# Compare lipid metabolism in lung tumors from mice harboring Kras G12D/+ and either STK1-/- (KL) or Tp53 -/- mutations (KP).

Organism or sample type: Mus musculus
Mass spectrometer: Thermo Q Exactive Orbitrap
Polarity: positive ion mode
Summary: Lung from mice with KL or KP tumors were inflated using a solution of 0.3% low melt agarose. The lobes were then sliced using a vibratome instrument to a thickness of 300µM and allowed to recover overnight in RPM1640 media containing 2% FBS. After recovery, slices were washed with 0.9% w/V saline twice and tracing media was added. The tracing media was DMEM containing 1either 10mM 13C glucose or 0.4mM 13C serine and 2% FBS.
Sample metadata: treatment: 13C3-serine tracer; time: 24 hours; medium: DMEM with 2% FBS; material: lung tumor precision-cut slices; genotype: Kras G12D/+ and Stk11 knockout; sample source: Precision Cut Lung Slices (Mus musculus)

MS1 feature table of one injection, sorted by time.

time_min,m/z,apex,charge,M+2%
15.30,969.764,2.7e6,-,-
15.30,599.503,1.6e6,-,-
15.30,941.801,1.4e6,1,-
15.30,732.613,1.2e6,1,-
15.30,913.795,8.6e5,1,-
15.30,598.576,7.5e5,-,-
15.30,810.719,6.8e5,-,-
15.31,694.597,1.5e6,1,-
15.31,1662.498,7.9e5,1,60
15.31,910.785,6.5e5,-,-
15.31,1471.962,6.5e5,-,-
15.32,871.746,2.9e6,-,-
15.32,659.597,2.6e6,1,-
15.32,834.718,1.2e6,-,-
15.32,920.310,9.6e5,1,58
15.34,882.840,1.5e6,1,-
15.34,674.608,1.3e6,1,-
15.34,837.697,5.6e5,-,-
15.35,719.637,8.3e5,1,-
15.36,643.606,5.1e6,1,-
15.37,647.558,2.7e6,1,16
15.37,625.576,9.0e5,1,-
15.38,872.751,1.3e6,-,-
15.39,647.459,2.5e6,1,10
15.39,717.637,6.7e5,-,-
15.39,828.713,6.8e5,-,-
15.39,1040.770,6.7e5,1,-
15.40,849.746,7.9e5,-,-
15.41,1351.373,2.0e6,1,87
15.41,1350.373,1.4e6,-,-
15.41,880.777,7.5e5,1,-
15.41,855.765,6.5e5,-,-
15.41,809.706,6.5e5,-,-
15.42,853.761,6.1e5,-,-
15.42,854.761,6.1e5,-,-
15.43,760.585,5.2e6,1,-
15.43,551.503,4.7e6,1,-
15.43,718.574,2.4e6,1,-
15.43,648.629,2.3e6,1,-
15.43,811.669,2.1e6,1,-
15.43,720.591,1.8e6,1,-
15.43,586.540,1.8e6,-,-
15.43,704.522,1.6e6,-,-
15.43,762.602,1.4e6,-,-
15.43,703.574,1.3e6,1,-
15.43,786.601,1.3e6,-,-
15.43,756.552,1.3e6,-,-
15.43,810.600,1.2e6,1,-
15.43,768.554,1.1e6,1,-
15.43,730.538,1.1e6,-,-
15.43,537.524,1.0e6,-,-
15.43,725.531,9.5e5,-,-
15.43,698.642,8.4e5,-,-
15.43,523.472,8.3e5,-,-
15.43,631.621,8.1e5,-,-
15.43,788.616,8.1e5,-,-
15.43,768.590,7.9e5,-,-
15.43,644.561,7.6e5,-,-
15.43,555.534,6.9e5,-,-
15.43,720.554,6.9e5,-,-
15.43,749.531,5.8e5,-,-
15.43,610.540,5.7e5,-,-
15.44,786.414,2.0e6,1,-
15.44,894.693,7.9e5,1,-
15.44,784.457,5.9e5,-,-
15.44,620.576,5.7e5,1,-
15.44,850.750,5.6e5,-,-
15.45,661.537,2.6e6,1,10
15.45,903.742,9.3e5,-,-
15.45,677.511,6.8e5,-,-
15.46,916.739,7.2e6,1,29
15.46,605.548,7.2e6,1,7
15.46,924.704,1.3e6,1,24
15.46,621.522,7.4e5,1,-
15.49,858.718,8.4e5,1,-
15.49,921.693,6.3e5,-,-
15.50,952.776,2.1e6,-,-
15.50,664.659,1.5e6,1,19
15.50,633.582,1.4e6,1,-
15.50,1259.207,7.3e5,1,-
15.51,676.624,5.1e6,1,13
15.51,668.618,2.2e6,1,12
15.51,681.578,1.0e6,-,-
15.52,660.600,9.7e5,-,-
15.52,954.782,6.3e5,-,-
15.53,899.731,7.8e5,-,-
15.54,1304.312,1.0e6,-,-
15.55,636.656,6.0e6,1,10
15.55,1306.320,5.0e6,1,92
15.55,1328.302,4.6e6,1,94
15.55,1305.316,2.1e6,-,-
15.55,712.587,1.7e6,-,-
15.55,713.715,1.3e6,1,-
15.55,1326.294,1.1e6,-,-
15.55,692.620,9.0e5,1,-
15.55,711.708,8.5e5,-,-
15.55,712.710,7.9e5,-,-
15.55,690.616,7.6e5,-,-
15.55,950.720,6.4e5,-,-
15.56,1327.298,1.8e6,-,-
15.56,758.620,1.4e6,1,-
15.56,691.618,7.8e5,-,-
15.58,953.779,1.4e6,-,-
15.58,713.591,9.3e5,1,-
15.58,761.569,7.5e5,1,-
15.59,942.754,3.6e6,1,-
15.59,1443.007,9.9e5,1,45
15.59,847.755,7.9e5,-,-
15.60,699.678,1.6e6,-,-
15.60,696.686,8.3e5,1,-
15.60,1426.983,7.5e5,1,-
15.60,791.698,7.2e5,-,-
15.61,573.488,5.9e5,-,-
15.61,660.665,5.6e5,-,-
15.63,790.694,1.1e6,-,-
15.64,609.582,1.5e6,1,-
15.64,860.733,1.2e6,1,-
15.64,784.733,1.1e6,-,-
15.64,700.681,8.2e5,-,-
15.64,1425.981,8.0e5,-,-
15.64,788.749,6.4e5,-,-
15.65,679.679,5.3e6,-,-
15.65,626.608,2.2e6,1,-
15.65,966.754,2.1e6,-,-
15.65,687.553,1.6e6,1,-
15.65,850.689,7.3e5,-,-
15.65,702.664,5.6e5,-,-
15.66,678.676,5.1e6,-,-
15.66,591.571,1.3e6,1,-
15.66,829.746,8.2e5,-,-
15.66,847.678,6.2e5,-,-
15.66,716.619,5.6e5,-,-
15.68,1054.297,2.5e6,1,87
15.69,686.642,9.5e5,1,-
15.70,646.649,6.9e6,1,21
15.70,901.707,1.2e6,-,-
15.71,827.753,1.4e6,-,-
15.72,922.727,2.6e6,1,22
15.72,836.734,8.5e5,1,-
15.73,900.704,1.8e6,-,-
15.73,833.773,5.9e5,-,-
15.73,902.711,5.8e5,-,-
15.73,907.788,5.6e5,-,-
15.73,878.759,3.5e6,1,-
15.73,828.741,1.8e6,-,-
15.73,825.746,1.8e6,1,-
15.73,897.693,1.7e6,1,-
15.73,728.633,1.6e6,1,-
15.73,622.649,1.6e6,1,-
15.73,826.688,1.4e6,1,-
15.73,829.761,9.7e5,1,97
15.73,700.623,6.4e5,-,-
15.73,913.667,5.7e5,1,-
15.74,823.678,9.2e5,1,-
15.74,660.600,7.1e5,-,-
15.75,903.778,8.6e5,-,-
15.76,905.781,1.4e6,-,-
15.76,688.587,1.4e6,1,-
15.76,782.629,1.4e6,-,-
15.76,838.750,1.2e6,1,-
15.76,697.589,8.8e5,1,-
15.76,916.677,5.7e5,-,-
15.77,783.717,9.0e5,1,-
15.78,855.728,6.8e5,-,-
15.79,693.637,4.2e6,-,-
15.79,694.633,3.9e6,1,11
15.79,659.597,1.5e6,-,-
15.79,886.785,1.2e6,-,-
15.79,901.769,1.0e6,-,-
15.79,783.633,7.8e5,-,-
15.79,780.707,6.8e5,-,-
15.79,570.545,6.7e5,-,-
15.79,699.589,5.6e5,-,-
15.80,812.734,1.4e6,1,27
15.80,889.795,1.0e6,-,-
15.80,768.649,9.2e5,1,-
15.81,952.815,3.0e6,-,-
15.82,834.718,1.5e6,-,-
15.82,743.652,1.4e6,-,-
15.82,887.788,6.7e5,-,-
15.83,947.730,9.9e5,-,-
15.83,799.681,9.2e5,1,-
15.83,977.758,5.6e5,-,-
15.84,948.800,5.5e6,1,-
15.84,898.726,1.8e6,1,18
15.84,953.818,1.8e6,1,-
15.84,980.767,8.4e5,1,-
15.84,602.623,8.2e5,1,-
15.85,921.764,6.3e6,-,-
15.85,972.801,6.0e6,1,-
15.85,951.811,5.6e6,-,-
15.85,742.649,2.6e6,-,-
15.85,879.730,1.8e6,-,-
15.85,939.842,1.6e6,1,-
15.85,904.775,1.6e6,-,-
15.85,929.808,1.5e6,-,-
15.85,932.756,1.3e6,1,-
15.85,917.802,1.1e6,-,-
15.85,835.722,1.0e6,-,-
15.85,863.754,9.3e5,-,-
